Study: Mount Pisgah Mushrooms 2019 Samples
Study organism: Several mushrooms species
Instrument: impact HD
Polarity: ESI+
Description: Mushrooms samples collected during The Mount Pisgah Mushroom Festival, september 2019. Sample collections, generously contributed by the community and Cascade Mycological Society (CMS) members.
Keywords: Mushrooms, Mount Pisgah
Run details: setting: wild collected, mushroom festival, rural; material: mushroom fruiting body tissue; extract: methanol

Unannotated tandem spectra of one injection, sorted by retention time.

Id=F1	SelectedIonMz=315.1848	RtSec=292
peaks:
117.044   3%
129.045   2%
131.062   5%
145.042   7%
147.058   8%
157.043   7%
159.096   2%
171.060   13%
171.097   2%
172.065   2%
173.076   5%
187.093   100%
188.096   11%
199.093   16%
209.115   6%
213.110   16%
227.127   8%
251.165   2%
269.176   5%
315.184   15%

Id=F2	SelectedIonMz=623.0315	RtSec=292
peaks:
187.092   6%
289.932   6%
315.184   19%
331.945   7%
337.168   7%
351.954   7%
393.963   18%
413.971   12%
415.966   11%
455.983   22%
457.979   5%
475.990   22%
477.986   34%
540.003   95%
541.007   11%
558.015   29%
623.032   100%

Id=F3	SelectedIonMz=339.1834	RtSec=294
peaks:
105.042   2%
107.061   3%
112.086   1%
121.083   1%
122.012   1%
131.062   1%
137.036   2%
143.028   1%
147.021   2%
157.075   1%
161.110   2%
187.051   1%
193.104   1%
221.122   1%
231.074   1%
317.198   2%
337.164   6%
339.184   100%

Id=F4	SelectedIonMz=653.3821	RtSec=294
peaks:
137.037   5%
317.200   7%
335.209   4%
337.168   16%
337.224   3%
338.172   4%
339.183   100%
340.186   19%
341.198   5%
349.224   3%

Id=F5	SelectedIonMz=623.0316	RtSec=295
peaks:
137.036   4%
289.931   4%
331.945   6%
333.941   4%
351.952   6%
393.963   15%
413.969   11%
415.966   11%
455.982   14%
457.978   5%
475.990   16%
477.985   31%
540.004   87%
541.006   11%
558.015   27%
621.305   4%
623.032   100%

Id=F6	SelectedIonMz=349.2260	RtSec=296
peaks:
79.024   2%
95.057   3%
109.075   2%
133.077   1%
147.097   2%
149.076   2%
161.111   2%
179.085   2%
187.059   1%
190.114   2%
221.098   3%
347.202   5%
347.246   15%
349.226   100%

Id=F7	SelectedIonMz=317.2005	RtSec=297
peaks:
107.059   6%
109.075   74%
110.078   5%
121.076   8%
145.079   9%
147.058   5%
149.074   21%
159.095   6%
163.091   7%
187.093   8%
189.109   26%
197.114   9%
201.109   5%
203.126   7%
211.131   5%
215.126   17%
243.197   11%
253.181   16%
271.192   100%
272.196   13%
299.189   5%
317.200   10%

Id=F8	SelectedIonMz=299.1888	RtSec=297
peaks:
117.045   5%
129.046   4%
131.062   4%
133.078   4%
143.062   4%
145.042   6%
145.078   23%
147.094   5%
157.044   7%
157.079   3%
159.059   4%
159.095   6%
171.061   8%
171.096   4%
173.077   6%
187.093   100%
188.096   8%
197.114   5%
199.093   11%
213.110   11%
253.180   4%
299.189   15%

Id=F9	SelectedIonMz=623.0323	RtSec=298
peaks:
287.935   4%
289.932   4%
291.927   4%
319.214   16%
320.217   9%
323.188   12%
331.945   8%
351.952   8%
393.964   19%
395.961   4%
413.970   11%
415.964   12%
455.983   16%
457.975   6%
475.989   19%
477.985   35%
540.004   93%
541.008   9%
558.015   24%
623.032   100%

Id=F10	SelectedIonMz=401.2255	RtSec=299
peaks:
86.067   9%
105.043   6%
135.094   4%
147.058   9%
147.094   5%
149.075   7%
159.060   8%
159.095   5%
161.111   14%
163.019   4%
173.076   10%
173.111   7%
187.092   100%
188.095   14%
189.108   9%
199.094   4%
201.108   5%
213.109   4%
215.125   4%
241.177   5%
283.194   9%
285.206   6%

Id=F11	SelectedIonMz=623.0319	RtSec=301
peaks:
137.036   4%
269.923   5%
289.931   8%
291.927   4%
311.934   4%
329.948   4%
331.945   10%
351.952   7%
353.947   5%
393.964   18%
413.973   13%
415.965   12%
455.982   18%
457.978   6%
475.988   22%
477.985   38%
540.004   94%
541.008   9%
558.016   30%
623.032   100%

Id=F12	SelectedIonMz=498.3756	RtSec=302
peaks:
144.079   4%
162.091   3%
236.134   100%
237.137   11%
480.364   9%
481.367   3%
498.375   39%
